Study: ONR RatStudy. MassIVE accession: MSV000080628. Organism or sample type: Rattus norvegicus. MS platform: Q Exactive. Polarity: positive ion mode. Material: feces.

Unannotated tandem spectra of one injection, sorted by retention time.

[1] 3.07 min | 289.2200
69.0703:52 81.0700:99 93.0699:72 95.0856:94 105.0702:50 107.0856:49 109.1015:63 119.0855:46 121.1012:45 131.0857:50 133.1012:61 135.1168:47 145.1014:51 147.1168:100 149.1322:55 159.1169:35 171.1167:36 173.1329:33 177.1281:38 211.1477:32 213.1644:43 225.1640:56 237.1489:47 243.1743:47 252.2322:34 253.1954:63 270.2425:86 271.2055:78

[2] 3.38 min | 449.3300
70.0655:35 81.0701:96 83.0858:36 85.0649:32 86.0966:100 93.0699:58 95.0856:60 99.0805:35 105.0700:45 107.0857:69 109.1013:93 110.0712:56 119.0854:47 121.1012:71 133.1015:46 135.1170:38 145.1013:61 147.1167:41 157.1012:43 159.1168:57 171.1168:33 173.1322:33 203.0822:35 251.1797:39 377.2845:38 395.2959:82 413.3074:98 431.3161:32

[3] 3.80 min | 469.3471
69.0704:40 81.0701:85 93.0700:51 95.0856:100 105.0699:53 107.0855:82 109.1011:96 119.0855:51 121.1012:71 125.0963:38 133.1013:63 135.1168:42 145.1015:57 147.1169:66 157.1015:39 159.1171:79 171.1172:42 173.1324:53 180.1020:71 187.1480:46 199.1485:71 253.1958:50 323.2377:43 341.2459:46 379.2994:71 397.3111:80 415.3235:48 429.2625:43

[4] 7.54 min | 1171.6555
90.9767:81 158.9642:81 226.9516:100
